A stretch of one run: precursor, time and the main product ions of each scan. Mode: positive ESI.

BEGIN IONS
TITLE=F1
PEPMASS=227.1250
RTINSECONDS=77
227.125 62
209.115 4
195.099 71
190.020 2
185.014 22
183.017 5
181.083 6
177.088 2
167.004 100
166.008 3
165.088 7
165.007 26
157.019 25
155.022 7
148.993 5
139.073 13
139.009 54
137.012 15
127.073 5
120.998 4
END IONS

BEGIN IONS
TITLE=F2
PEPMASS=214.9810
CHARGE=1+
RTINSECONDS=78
214.981 11
172.988 94
157.965 7
154.978 100
139.954 13
136.967 7
121.944 5
END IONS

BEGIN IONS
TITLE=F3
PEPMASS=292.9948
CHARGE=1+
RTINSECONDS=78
232.992 66
214.981 74
172.988 81
157.965 3
154.978 100
139.954 5
136.967 9
END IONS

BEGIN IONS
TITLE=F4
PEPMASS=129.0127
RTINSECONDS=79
108.016 100
101.005 11
100.001 10
99.011 55
92.993 2
92.000 2
90.996 4
END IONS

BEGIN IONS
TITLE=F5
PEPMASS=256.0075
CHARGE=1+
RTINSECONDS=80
256.007 2
232.992 47
214.981 46
172.988 100
157.965 7
154.978 68
139.954 5
136.967 3
END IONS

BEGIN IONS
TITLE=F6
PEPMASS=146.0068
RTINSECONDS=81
139.017 8
132.005 3
131.007 11
118.020 2
116.005 18
109.015 100
108.017 35
107.000 5
102.004 2
101.006 15
100.999 3
100.010 6
99.012 2
87.045 4
86.004 4
79.022 2
END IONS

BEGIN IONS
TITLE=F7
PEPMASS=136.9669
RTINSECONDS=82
125.011 6
120.002 10
116.005 100
108.995 6
108.017 24
107.990 3
107.000 26
100.001 3
97.995 2
95.009 27
86.004 81
79.022 6
76.999 19
END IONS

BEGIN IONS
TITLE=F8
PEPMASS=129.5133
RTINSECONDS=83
111.019 3
109.014 14
108.016 40
103.007 3
101.005 14
100.009 37
100.001 6
99.011 100
92.993 3
92.000 11
91.994 2
90.996 8
90.006 3
79.021 2
END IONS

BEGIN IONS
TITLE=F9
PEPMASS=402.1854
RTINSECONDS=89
139.073 18
138.055 100
127.073 16
96.045 3
94.066 4
END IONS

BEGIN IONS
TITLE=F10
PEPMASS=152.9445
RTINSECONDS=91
150.951 8
135.092 16
123.092 3
116.005 3
110.047 3
93.037 6
92.942 3
79.022 27
74.932 100
END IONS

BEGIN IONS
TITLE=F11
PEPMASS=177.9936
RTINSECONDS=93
172.988 100
157.965 19
154.978 70
139.954 8
119.049 9
118.002 7
116.006 10
END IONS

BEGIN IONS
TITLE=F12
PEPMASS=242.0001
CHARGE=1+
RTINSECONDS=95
242.000 13
205.013 4
200.007 73
184.984 19
181.997 100
180.984 3
166.973 18
163.986 2
140.004 2
121.994 3
84.960 5
END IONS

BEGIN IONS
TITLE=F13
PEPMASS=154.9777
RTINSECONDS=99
154.978 100
139.954 26
137.071 10
137.012 3
136.968 3
127.073 76
110.084 4
109.077 5
101.881 2
98.985 4
98.097 2
95.061 4
91.022 3
85.051 8
79.022 2
76.929 39
74.931 6
END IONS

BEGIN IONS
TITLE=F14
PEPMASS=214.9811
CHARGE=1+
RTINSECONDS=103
214.981 11
172.988 100
157.965 11
154.978 81
139.954 10
136.967 3
END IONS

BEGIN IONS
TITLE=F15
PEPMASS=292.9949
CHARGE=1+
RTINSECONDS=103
256.008 3
232.992 64
214.981 71
172.988 100
157.965 5
154.978 82
139.954 4
136.967 4
END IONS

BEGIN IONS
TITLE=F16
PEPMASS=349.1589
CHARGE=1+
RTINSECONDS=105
349.160 8
223.130 3
223.094 70
211.094 100
193.083 6
165.089 6
153.089 4
139.073 32
127.073 8
85.029 4
END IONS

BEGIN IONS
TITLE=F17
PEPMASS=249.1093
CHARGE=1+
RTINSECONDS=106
249.109 100
234.086 11
231.098 6
230.958 12
219.097 4
206.977 3
206.938 7
193.971 3
188.966 81
188.927 65
173.902 5
171.099 5
170.955 74
170.916 10
158.081 7
152.952 3
140.070 7
139.073 6
127.073 15
123.044 17
95.050 3
74.932 56
END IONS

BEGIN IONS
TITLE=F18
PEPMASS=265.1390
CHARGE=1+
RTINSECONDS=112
265.141 100
247.130 6
233.078 5
223.130 6
222.970 3
205.120 5
204.960 3
201.124 2
139.073 89
127.073 100
97.051 3
85.051 4
END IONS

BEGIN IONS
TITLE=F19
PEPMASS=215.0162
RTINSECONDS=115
215.016 14
196.005 3
177.993 2
172.988 88
169.134 2
157.965 10
154.978 67
139.954 7
70.066 100
END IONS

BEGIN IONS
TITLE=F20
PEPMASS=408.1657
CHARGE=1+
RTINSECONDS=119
210.079 12
199.094 100
153.088 61
127.073 2
END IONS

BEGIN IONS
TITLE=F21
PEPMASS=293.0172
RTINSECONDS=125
256.008 4
249.028 4
247.012 2
232.992 64
232.876 2
231.017 4
221.033 3
214.981 67
205.038 5
203.022 2
195.054 3
179.022 3
177.043 6
172.988 100
157.965 5
155.022 8
154.978 73
145.034 2
139.954 4
137.012 13
136.967 4
END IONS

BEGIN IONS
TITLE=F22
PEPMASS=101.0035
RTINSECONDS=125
101.004 100
91.039 7
81.040 6
73.029 59
END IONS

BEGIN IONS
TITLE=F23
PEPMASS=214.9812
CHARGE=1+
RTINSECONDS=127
214.982 9
196.004 3
177.994 3
172.989 100
157.965 12
154.978 77
139.954 8
136.967 2
98.061 3
70.066 2
END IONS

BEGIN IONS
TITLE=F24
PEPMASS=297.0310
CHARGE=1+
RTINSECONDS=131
260.044 3
255.038 21
237.028 100
236.986 9
219.017 23
218.975 8
216.977 2
211.049 3
209.033 7
197.015 7
193.038 12
191.022 40
176.983 9
174.986 6
173.011 3
158.972 6
156.975 4
155.022 28
139.073 3
137.012 46
127.073 4
77.009 4
END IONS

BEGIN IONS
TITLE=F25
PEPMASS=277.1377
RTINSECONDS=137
277.140 9
234.913 9
216.938 9
216.904 5
213.088 2
201.089 4
198.928 4
172.097 15
151.073 5
140.071 10
139.073 100
138.055 3
127.073 10
120.879 8
97.052 2
END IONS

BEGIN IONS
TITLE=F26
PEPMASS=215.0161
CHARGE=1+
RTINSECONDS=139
215.016 94
196.004 3
177.994 2
172.988 100
169.011 2
157.965 12
156.065 3
154.978 77
139.954 9
136.966 2
END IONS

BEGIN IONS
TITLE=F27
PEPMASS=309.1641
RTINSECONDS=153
277.110 2
188.967 3
187.079 4
186.101 2
183.099 20
171.099 17
170.956 4
169.069 5
161.013 3
152.989 4
151.073 85
145.069 3
144.066 4
139.073 100
139.059 19
138.055 12
127.073 34
126.055 3
96.045 2
END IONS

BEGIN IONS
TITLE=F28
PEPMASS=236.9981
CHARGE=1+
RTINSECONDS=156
236.998 9
219.097 3
205.083 5
163.062 6
147.003 4
146.060 100
139.073 6
132.987 29
127.073 27
111.044 7
103.013 6
83.050 3
74.024 4
END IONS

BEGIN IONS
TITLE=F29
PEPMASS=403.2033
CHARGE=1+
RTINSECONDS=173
277.138 8
265.138 3
151.073 11
139.073 100
127.073 54
END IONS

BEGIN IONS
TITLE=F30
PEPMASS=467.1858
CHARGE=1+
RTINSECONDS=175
274.954 7
229.900 5
222.143 32
220.146 100
193.873 5
170.943 10
166.124 7
122.055 12
120.058 44
119.900 4
85.066 4
82.024 4
80.027 10
END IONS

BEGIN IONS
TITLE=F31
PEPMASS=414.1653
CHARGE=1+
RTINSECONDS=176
167.126 93
166.123 100
122.068 9
121.065 13
END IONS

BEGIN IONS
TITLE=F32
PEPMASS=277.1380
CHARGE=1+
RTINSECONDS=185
277.138 57
151.073 26
139.073 100
127.073 46
END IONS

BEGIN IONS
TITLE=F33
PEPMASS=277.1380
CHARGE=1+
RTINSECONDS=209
277.138 62
151.073 27
139.073 100
127.073 46
END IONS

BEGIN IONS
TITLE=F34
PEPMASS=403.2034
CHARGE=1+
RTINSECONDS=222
277.138 8
265.138 2
151.073 12
139.073 100
127.073 57
END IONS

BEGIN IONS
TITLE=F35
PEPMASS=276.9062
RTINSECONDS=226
234.913 3
216.903 2
151.073 25
139.073 100
127.073 44
120.878 3
97.051 2
END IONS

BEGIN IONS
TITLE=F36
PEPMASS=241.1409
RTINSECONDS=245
241.141 33
204.000 2
198.995 7
183.099 100
181.083 2
180.984 40
165.088 12
162.973 7
140.081 2
138.991 2
127.073 35
123.067 4
120.981 9
102.971 10
99.056 4
85.052 5
84.960 32
END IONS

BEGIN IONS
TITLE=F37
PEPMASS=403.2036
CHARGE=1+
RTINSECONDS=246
277.138 8
265.138 3
151.073 12
139.073 100
127.073 57
END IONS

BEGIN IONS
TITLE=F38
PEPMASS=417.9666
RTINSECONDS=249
339.954 6
292.919 18
278.037 18
274.909 26
260.052 4
260.027 52
250.927 5
232.916 100
218.034 33
214.905 70
200.023 32
196.894 9
182.013 2
178.040 4
160.028 15
159.029 2
142.018 6
123.003 2
118.881 65
END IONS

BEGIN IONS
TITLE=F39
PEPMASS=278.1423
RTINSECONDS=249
278.139 85
250.112 3
235.917 3
234.913 3
217.906 2
216.903 2
152.078 16
151.073 22
140.078 55
139.073 100
128.077 16
128.069 8
127.073 51
122.071 5
121.839 2
120.879 6
97.052 3
81.045 3
END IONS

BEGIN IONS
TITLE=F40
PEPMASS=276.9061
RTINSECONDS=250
234.913 10
216.903 6
151.073 23
139.073 100
127.073 41
120.879 9
97.051 2
END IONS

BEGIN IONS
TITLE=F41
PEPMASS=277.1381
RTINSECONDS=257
277.138 32
234.913 11
216.937 2
216.903 7
151.073 22
139.073 100
127.073 40
120.879 11
97.051 2
END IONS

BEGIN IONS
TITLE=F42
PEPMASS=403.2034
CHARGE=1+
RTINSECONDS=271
277.138 8
265.138 2
151.073 11
139.073 100
127.073 58
END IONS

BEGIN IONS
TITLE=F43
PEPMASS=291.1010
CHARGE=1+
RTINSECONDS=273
274.908 3
232.992 3
232.916 24
227.103 4
214.980 3
214.905 16
172.989 5
167.068 4
155.068 14
154.978 4
139.073 100
127.073 57
118.881 18
97.051 3
84.045 2
END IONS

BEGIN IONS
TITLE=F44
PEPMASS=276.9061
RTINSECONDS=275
234.913 18
216.936 3
216.903 11
198.927 2
151.073 18
139.073 100
127.073 35
120.879 20
97.051 3
END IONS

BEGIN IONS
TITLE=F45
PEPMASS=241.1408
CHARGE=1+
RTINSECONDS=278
241.140 42
223.108 3
205.097 5
204.001 3
198.995 11
183.099 100
181.097 4
180.984 68
165.088 12
163.086 5
162.974 12
140.080 2
138.991 3
136.075 2
127.073 29
123.066 4
120.981 13
102.971 16
99.056 4
85.051 6
84.960 61
END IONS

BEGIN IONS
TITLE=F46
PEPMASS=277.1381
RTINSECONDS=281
277.138 19
234.913 17
216.936 3
216.903 9
151.073 20
139.073 100
127.073 36
120.879 18
97.051 2
END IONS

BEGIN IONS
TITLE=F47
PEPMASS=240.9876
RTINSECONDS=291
204.000 3
198.995 9
183.099 100
180.984 54
165.089 13
162.973 8
141.077 2
127.073 32
124.051 2
123.067 4
120.981 10
102.971 15
99.056 4
85.052 5
84.960 51
END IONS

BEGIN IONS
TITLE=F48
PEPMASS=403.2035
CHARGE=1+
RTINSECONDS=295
277.138 7
151.073 12
139.073 100
127.073 60
END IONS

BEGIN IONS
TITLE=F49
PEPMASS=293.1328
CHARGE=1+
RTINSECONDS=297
274.909 2
232.991 3
232.915 15
214.981 3
214.905 10
172.989 5
167.067 4
158.081 5
155.068 14
154.978 3
139.073 100
127.073 56
118.881 13
97.051 3
86.061 7
END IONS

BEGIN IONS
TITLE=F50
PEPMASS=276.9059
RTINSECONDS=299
234.913 23
216.937 4
216.903 14
151.073 18
139.073 100
127.073 38
120.879 24
118.880 2
97.051 3
END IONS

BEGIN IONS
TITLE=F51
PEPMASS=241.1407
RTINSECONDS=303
241.141 43
198.995 10
183.099 100
180.984 46
165.088 13
162.974 8
140.080 3
127.073 29
123.067 4
120.981 8
102.971 11
99.056 3
85.051 5
84.960 40
END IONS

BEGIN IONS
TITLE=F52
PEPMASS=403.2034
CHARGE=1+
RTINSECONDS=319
277.138 7
265.138 3
151.073 12
139.073 100
127.073 58
END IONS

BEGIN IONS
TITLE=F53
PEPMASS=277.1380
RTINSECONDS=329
277.138 14
234.913 26
216.936 5
216.903 15
151.073 19
139.073 100
138.055 5
127.073 36
120.879 26
118.881 2
97.051 2
END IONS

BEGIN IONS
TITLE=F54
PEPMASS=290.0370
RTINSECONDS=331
267.021 24
249.010 62
245.095 23
225.028 5
212.023 5
207.018 100
203.103 3
193.002 14
189.007 90
181.097 80
174.992 15
170.997 5
163.028 3
152.989 6
149.012 3
146.996 8
145.018 4
134.978 4
128.986 4
125.071 5
70.981 3
70.066 4
END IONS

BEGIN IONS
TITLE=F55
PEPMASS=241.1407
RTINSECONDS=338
241.140 15
223.130 9
204.001 4
198.995 17
195.135 62
183.099 4
180.984 100
162.974 15
152.990 2
139.073 15
138.991 3
127.073 29
120.981 20
102.971 25
84.960 88
END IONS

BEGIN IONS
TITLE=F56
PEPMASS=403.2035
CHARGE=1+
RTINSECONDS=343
277.138 8
265.138 2
151.073 11
139.073 100
127.073 60
END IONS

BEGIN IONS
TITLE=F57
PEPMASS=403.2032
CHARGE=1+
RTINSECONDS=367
277.138 9
265.138 3
151.073 11
139.073 100
127.073 55
END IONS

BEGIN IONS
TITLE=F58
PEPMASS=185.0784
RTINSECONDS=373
185.079 100
149.940 4
141.018 2
126.055 2
125.070 2
125.035 4
117.980 2
116.973 2
115.964 2
115.040 2
101.130 1
97.029 5
88.953 2
86.097 5
85.029 2
83.069 1
72.082 3
70.066 4
END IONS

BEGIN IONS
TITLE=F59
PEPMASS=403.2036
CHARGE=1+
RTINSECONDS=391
277.138 9
151.073 10
139.073 100
127.073 61
END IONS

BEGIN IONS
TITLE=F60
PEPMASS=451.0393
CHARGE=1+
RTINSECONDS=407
389.039 7
357.014 10
330.998 7
313.023 7
299.044 5
295.014 6
281.019 19
263.008 21
237.028 42
220.997 6
219.018 100
209.034 7
205.002 15
201.008 16
191.023 56
186.992 44
177.007 35
175.029 6
173.012 17
168.981 8
165.043 5
158.996 16
END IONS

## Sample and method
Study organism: Streptomyces
Instrument: Q Exactive
Extract: methanol
Dataset: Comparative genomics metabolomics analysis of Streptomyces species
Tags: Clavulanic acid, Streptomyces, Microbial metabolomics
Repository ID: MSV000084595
